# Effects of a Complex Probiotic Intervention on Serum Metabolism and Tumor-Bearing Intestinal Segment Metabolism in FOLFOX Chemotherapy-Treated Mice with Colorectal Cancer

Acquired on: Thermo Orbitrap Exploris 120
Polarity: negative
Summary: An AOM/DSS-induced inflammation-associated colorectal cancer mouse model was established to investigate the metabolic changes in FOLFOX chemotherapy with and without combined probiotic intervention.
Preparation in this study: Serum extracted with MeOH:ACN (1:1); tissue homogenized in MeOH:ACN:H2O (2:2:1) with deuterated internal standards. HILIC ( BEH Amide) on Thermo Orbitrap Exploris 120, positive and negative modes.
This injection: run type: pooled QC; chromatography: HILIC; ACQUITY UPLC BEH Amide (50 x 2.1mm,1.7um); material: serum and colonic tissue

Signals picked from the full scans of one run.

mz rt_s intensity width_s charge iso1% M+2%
226.082 176 4.1e5 11 1 12 -
363.998 176 1.8e5 3 - - -
202.071 176 1.7e5 5 - - -
185.056 176 1.5e5 9 - - -
99.008 176 1.4e5 3 - - -
195.050 176 1.4e5 11 - - -
204.087 176 1.2e5 9 - - -
133.014 176 1.2e5 12 - - -
514.100 176 1.0e5 2 - - -
267.082 176 1.0e5 3 - - -
134.045 176 9.7e4 2 - - -
158.045 176 7.6e4 11 - - -
181.965 176 5.9e4 3 - - -
426.128 176 5.3e4 7 - - -
91.776 176 5.3e4 3 - - -
326.144 177 2.4e5 2 - - -
119.976 177 1.8e5 7 - - -
427.125 177 1.7e5 6 - - -
283.028 177 1.2e5 5 - - -
304.150 177 1.0e5 3 - - -
199.010 177 1.0e5 4 - - -
415.305 177 4.4e4 6 - - -
341.082 177 1.5e6 4 1 12 3
208.984 177 6.3e5 3 - - -
275.031 177 6.2e5 3 - - -
102.056 177 3.6e5 3 - - -
325.087 177 3.0e5 6 - - -
407.129 177 2.6e5 3 - - -
261.027 177 2.3e5 2 - - -
302.072 177 1.9e5 4 - - -
452.081 177 1.4e5 3 - - -
331.082 177 8.5e4 8 - - -
157.025 177 6.3e4 3 - - -
162.982 177 4.8e4 15 - - -
330.030 177 4.4e4 3 - - -
270.251 177 4.2e4 3 - - -
146.965 178 2.1e6 3 - - -
274.060 178 3.3e5 3 - - -
245.113 178 2.4e5 3 - - -
217.082 178 1.9e5 3 - - -
258.082 178 1.6e5 3 - - -
323.134 178 1.4e5 3 - - -
365.088 178 1.0e5 3 - - -
398.123 178 8.3e4 3 - - -
285.270 178 7.9e4 42 - - -
145.061 178 7.0e4 3 - - -
117.068 178 6.1e4 3 - - -
402.087 178 4.5e4 3 - - -
95.025 178 3.8e4 3 - - -
331.263 178 2.7e4 3 - - -
199.037 179 9.7e5 3 - - -
314.064 179 4.3e5 3 - - -
316.061 179 1.6e5 2 - - -
342.129 179 1.1e5 2 - - -
224.958 179 7.6e4 4 - - -
311.295 179 3.5e4 4 - - -
329.247 179 3.5e4 4 - - -
766.925 179 6.8e5 3 2 68 -
736.914 179 6.4e5 3 2 74 -
765.918 179 5.0e5 3 2 69 -
735.907 179 4.0e5 3 2 87 -
307.083 179 1.7e5 3 - - -
267.082 179 9.9e4 2 - - -
328.106 180 5.2e5 3 1 15 -
277.073 180 4.2e5 2 - - -
162.939 180 1.9e5 3 - - -
768.939 180 9.9e4 2 - - -
378.240 180 9.5e4 13 - - -
172.957 180 5.1e4 2 - - -
106.041 180 4.0e4 5 - - -
769.442 180 4.0e4 3 - - -
271.105 181 1.6e6 3 - - -
278.087 181 1.4e6 5 - - -
528.277 181 9.9e5 3 - - -
180.066 181 7.1e5 3 1 23 -
260.077 181 4.7e5 5 1 14 -
217.022 181 3.7e5 5 - - -
177.040 181 3.6e5 5 - - -
370.171 181 3.1e5 2 - - -
223.081 181 2.5e5 3 - - -
188.082 181 2.3e5 5 - - -
116.069 181 1.9e5 3 - - -
189.066 181 1.9e5 7 - - -
254.105 181 1.8e5 3 - - -
244.082 181 1.6e5 5 - - -
225.061 181 1.2e5 5 - - -
140.035 181 9.7e4 5 - - -
465.968 181 9.7e4 4 - - -
263.058 181 8.0e4 3 - - -
137.024 181 7.0e4 8 - - -
253.092 182 9.2e5 4 - - -
244.058 182 7.4e5 4 - - -
71.014 182 6.2e5 5 - - -
278.043 182 3.4e5 3 - - -
313.113 182 3.3e5 4 1 14 -
337.053 182 2.8e5 4 - - -
198.074 182 2.7e5 4 - - -
218.021 182 2.6e5 3 - - -
648.848 182 2.3e5 5 1 38 75
238.092 182 2.0e5 5 - - -
238.993 182 2.0e5 4 - - -
411.089 182 1.9e5 3 - - -
179.038 182 1.9e5 5 - - -
314.979 182 1.8e5 6 - - -
550.875 182 1.6e5 5 - - -
396.979 182 1.5e5 4 - - -
147.946 182 1.5e5 5 - - -
221.154 182 1.1e5 5 - - -
670.835 182 1.1e5 4 - - -
235.120 182 1.1e5 5 - - -
381.239 182 1.1e5 5 - - -
265.074 182 1.0e5 4 - - -
379.224 182 9.7e4 5 - - -
842.751 182 9.3e4 3 - - -
149.944 182 8.9e4 5 - - -
563.945 182 8.2e4 4 - - -
237.061 182 7.6e4 5 - - -
132.946 182 7.3e4 6 - - -
207.050 182 6.7e4 5 - - -
726.744 182 6.0e4 7 - - -
103.956 182 5.4e4 8 - - -
512.931 182 5.1e4 5 - - -
122.024 182 4.3e4 8 - - -
148.040 182 3.8e4 4 - - -
506.887 182 2.0e6 3 1 11 34
686.808 182 1.6e6 3 1 20 54
310.933 182 1.6e6 3 1 8 22
187.001 182 1.4e6 4 1 6 7
588.832 182 1.1e6 4 1 11 48
410.001 182 1.0e6 3 1 11 21
507.978 182 9.5e5 3 1 13 31
784.785 182 9.1e5 3 1 23 77
744.850 182 8.4e5 3 - - -
246.020 182 7.9e5 4 1 6 7
604.863 182 7.0e5 3 1 11 37
294.902 182 6.9e5 5 1 8 20
142.975 182 6.4e5 4 - - -
114.980 182 6.3e5 5 - - -
490.855 182 6.3e5 5 1 9 35
434.946 182 5.3e5 3 - - -
882.762 182 4.9e5 3 1 30 78
159.965 182 4.3e5 4 1 12 -
746.852 182 4.3e5 3 - - -
158.969 182 4.0e5 4 - - -
336.970 182 4.0e5 4 - - -
605.956 182 3.9e5 3 - - -
454.917 182 3.6e5 3 - - -
532.923 182 3.4e5 3 - - -
312.024 182 3.3e5 4 - - -
980.738 182 3.1e5 3 - - -
982.730 182 2.7e5 3 - - -
552.896 182 2.7e5 3 - - -
212.956 182 2.7e5 4 - - -
228.063 182 2.5e5 3 - - -
436.905 182 2.5e5 3 - - -
412.956 182 2.4e5 4 - - -
510.932 182 2.1e5 4 - - -
353.208 182 2.0e5 4 1 19 -
338.928 182 1.9e5 3 - - -
356.939 182 1.9e5 3 - - -
137.996 182 1.9e5 5 - - -
391.151 182 1.6e5 3 - - -
607.955 182 1.6e5 3 - - -
630.900 182 1.6e5 2 - - -
299.001 182 1.6e5 5 - - -
480.931 182 1.5e5 3 - - -
382.954 182 1.5e5 3 - - -
452.900 182 1.5e5 3 - - -
984.714 182 1.4e5 2 - - -
534.882 182 1.3e5 3 - - -
172.985 182 1.3e5 3 - - -
840.751 182 1.2e5 3 - - -
221.983 182 1.2e5 3 - - -
441.973 182 1.2e5 3 - - -
453.896 182 1.2e5 3 - - -
99.008 182 1.2e5 5 - - -
436.944 182 1.2e5 3 - - -
608.909 182 1.1e5 3 - - -
551.873 182 1.0e5 3 - - -
510.883 182 9.8e4 3 - - -
201.016 182 9.3e4 3 - - -
490.913 182 9.2e4 5 - - -
377.209 182 9.1e4 4 - - -
355.917 182 9.0e4 3 - - -
97.977 182 8.9e4 4 - - -
552.873 182 8.9e4 3 - - -
199.001 182 8.9e4 3 - - -
805.750 182 8.4e4 3 - - -
277.032 182 8.1e4 3 - - -
262.048 182 7.5e4 3 - - -
824.721 182 7.4e4 5 - - -
496.952 182 7.4e4 3 - - -
592.932 182 7.4e4 3 - - -
905.712 182 7.1e4 3 - - -
171.006 182 7.1e4 3 - - -
202.938 182 6.8e4 3 - - -
922.698 182 6.8e4 3 - - -
414.954 182 6.6e4 5 - - -
768.812 182 6.5e4 4 - - -
706.775 182 6.5e4 2 - - -
168.990 182 6.0e4 4 - - -
242.006 182 5.9e4 3 - - -
367.991 182 5.7e4 4 - - -
986.699 182 5.7e4 3 - - -
826.717 182 5.2e4 3 - - -
144.973 182 5.1e4 3 - - -
431.926 182 4.7e4 4 - - -
407.986 183 1.1e6 3 - - -
505.962 183 1.1e6 3 - - -
392.879 183 9.7e5 5 1 7 26
267.074 183 5.6e5 3 - - -
603.939 183 4.9e5 3 - - -
242.043 183 4.1e5 3 - - -
128.071 183 4.0e5 3 - - -
119.016 183 4.0e5 5 - - -
226.048 183 3.9e5 3 - - -
714.894 183 3.9e5 2 - - -
310.009 183 3.1e5 3 - - -
684.884 183 3.1e5 2 2 55 -
409.984 183 2.2e5 3 - - -
249.025 183 2.0e5 4 - - -
196.058 183 1.8e5 3 - - -
494.955 183 1.5e5 4 - - -
644.798 183 1.5e5 4 - - -
463.952 183 1.4e5 3 - - -
742.775 183 1.2e5 4 - - -
886.739 183 1.2e5 3 - - -
788.766 183 1.2e5 3 - - -
159.029 183 1.0e5 5 - - -
365.975 183 9.9e4 2 - - -
561.929 183 9.6e4 3 - - -
209.066 183 9.2e4 3 - - -
197.092 183 7.4e4 3 - - -
592.830 183 7.4e4 4 - - -
215.014 183 6.6e4 6 - - -
380.256 183 6.2e4 11 - - -
171.027 183 6.0e4 3 - - -
125.035 183 5.7e4 5 - - -
116.978 183 5.3e4 4 - - -
199.170 183 4.0e4 10 - - -
294.118 183 9.4e5 3 1 13 -
221.030 183 4.0e5 3 - - -
215.007 183 2.4e5 4 - - -
262.092 183 1.7e5 5 - - -
279.091 183 1.5e5 5 - - -
352.212 183 1.3e5 5 - - -
217.011 183 1.2e5 4 - - -
223.027 183 5.8e4 6 - - -
591.807 183 5.2e4 10 - - -
154.061 183 5.0e4 7 - - -
468.922 183 4.4e4 5 - - -
689.784 183 4.3e4 6 - - -
283.067 184 6.1e5 3 - - -
189.975 184 1.2e5 5 - - -
381.044 184 1.0e5 2 - - -
363.073 184 5.0e4 9 - - -
352.866 184 5.0e4 5 - - -
161.036 184 4.3e4 2 - - -
174.992 184 4.0e4 13 - - -
135.029 185 1.5e5 11 - - -
350.868 185 1.5e5 9 - - -
448.845 185 1.3e5 8 - - -
219.986 185 1.2e5 2 - - -
299.098 185 1.0e5 3 - - -
546.822 185 9.6e4 9 - - -
154.036 185 8.4e4 6 - - -
367.104 185 7.9e4 4 - - -
199.969 185 4.7e4 3 - - -
115.003 185 4.5e4 5 - - -
195.050 185 4.5e4 9 - - -
112.988 185 3.3e4 5 - - -
123.902 186 1.6e5 5 - - -
252.892 186 8.6e4 6 - - -
628.768 186 7.2e4 4 - - -
191.019 186 6.1e4 9 - - -
530.791 186 5.9e4 5 - - -
132.867 186 4.8e4 4 - - -
133.050 186 4.4e4 2 - - -
117.954 186 4.4e4 5 - - -
450.844 186 4.1e4 5 - - -
433.235 186 3.5e4 9 - - -
160.061 186 3.3e4 4 - - -
434.812 186 2.8e4 5 - - -
187.072 186 6.0e5 2 - - -
236.860 186 1.2e5 6 - - -
334.837 186 1.1e5 6 - - -
432.814 186 8.0e4 5 - - -
139.051 186 5.8e4 4 - - -
103.003 186 5.6e4 11 - - -
309.279 186 3.5e4 12 - - -
238.858 186 3.2e4 6 - - -
161.944 186 3.1e4 4 - - -
336.835 186 3.0e4 6 - - -
255.250 186 2.9e4 6 - - -
628.824 186 2.8e4 7 - - -
532.790 186 2.7e4 4 - - -
116.035 187 6.0e5 5 1 4 -
162.939 187 4.4e5 8 - - -
296.098 187 1.0e5 4 - - -
158.045 187 5.9e4 6 - - -
376.905 187 5.7e4 10 - - -
572.858 187 5.6e4 11 - - -
530.848 187 4.4e4 6 - - -
216.987 187 4.2e4 5 - - -
164.937 187 3.8e4 6 - - -
432.871 187 3.6e4 8 - - -
493.830 187 3.4e4 6 - - -
395.853 187 3.0e4 6 - - -
474.882 188 5.7e4 7 - - -
495.267 188 3.5e4 4 - - -
196.072 189 5.4e5 3 - - -
133.014 189 4.2e4 12 - - -
334.895 189 3.9e4 10 - - -
314.064 189 3.0e4 7 - - -
236.918 189 2.8e4 9 - - -
242.051 190 3.3e5 8 1 6 -
230.114 190 5.1e4 6 - - -
278.928 190 3.7e4 11 - - -
163.061 190 3.0e4 4 - - -
88.040 190 3.8e5 3 - - -
341.083 190 3.7e5 6 1 13 2
173.056 190 2.5e5 3 - - -
253.056 190 4.7e4 7 - - -
325.088 190 4.6e4 7 1 19 -
229.082 191 7.2e4 10 1 13 -
213.113 192 4.6e4 3 - - -
271.154 193 3.9e4 2 - - -
243.123 193 3.4e4 3 - - -
199.097 194 1.5e5 3 - - -
181.014 194 2.6e4 5 - - -
201.113 195 1.2e5 3 - - -
442.934 195 3.0e4 4 - - -
194.905 196 1.5e5 2 - - -
103.040 197 5.0e5 16 - - -
116.071 197 4.7e5 3 - - -
680.955 197 1.9e6 3 - - -
649.006 197 8.8e5 7 - - -
402.998 197 8.5e5 5 - - -
101.024 197 5.1e5 3 - - -
455.011 198 2.0e6 6 - - -
373.009 198 1.4e6 7 - - -
127.001 198 1.4e6 9 - - -
701.020 198 1.0e6 5 - - -
567.004 198 9.9e5 7 - - -
956.987 198 9.8e5 7 - - -
485.001 198 7.7e5 7 - - -
1050.970 198 5.4e5 6 - - -
82.003 198 3.7e5 3 - - -
1079.489 199 2.0e6 5 - - -
698.997 199 1.9e6 7 - - -
1161.493 199 1.7e6 5 - - -
91.222 199 1.2e6 5 - - -
100.334 199 1.1e6 5 - - -
1120.995 199 1.0e6 5 - - -
1038.992 199 9.0e5 5 - - -
109.445 199 7.9e5 5 - - -
1161.995 199 7.9e5 4 - - -
80.780 199 5.6e5 3 - - -
306.013 199 5.1e5 7 - - -
77.555 199 4.8e5 5 - - -
86.667 199 4.6e5 4 - - -
95.778 199 4.4e5 3 - - -
76.256 199 3.9e5 5 - - -
593.026 199 3.2e5 7 - - -
97.672 199 1.8e6 4 - - -
70.449 199 1.6e6 5 - - -
79.560 199 1.5e6 4 - - -
1152.387 199 1.3e6 3 - - -
1105.703 199 1.2e6 3 - - -
1133.373 199 1.1e6 2 - - -
1141.023 199 1.1e6 3 - - -
619.017 199 1.1e6 6 - - -
106.783 199 1.1e6 3 - - -
1152.720 199 1.0e6 4 - - -
1141.360 199 8.5e5 4 - - -
171.027 199 8.2e5 9 - - -
499.038 199 7.0e5 4 - - -
565.046 199 6.8e5 4 - - -
731.010 199 6.7e5 5 - - -
85.335 199 5.9e5 3 - - -
137.759 199 5.5e5 5 - - -
103.558 199 5.3e5 3 - - -
96.756 199 5.2e5 4 - - -
89.891 199 5.0e5 4 - - -
102.227 199 4.9e5 3 - - -
867.014 199 4.9e5 3 - - -
347.019 199 4.6e5 9 - - -
117.258 199 4.4e5 5 - - -
716.008 199 4.1e5 4 - - -
93.116 199 4.0e5 3 - - -
112.670 199 3.6e5 3 - - -
124.001 199 3.5e5 7 - - -
553.010 199 2.5e5 9 - - -
756.538 200 1.8e6 5 2 49 -
537.015 200 1.6e6 6 - - -
82.111 200 1.4e6 7 - - -
575.493 200 1.2e6 7 - - -
785.012 200 9.0e5 4 - - -
115.895 200 7.4e5 3 - - -
94.447 200 6.8e5 4 - - -
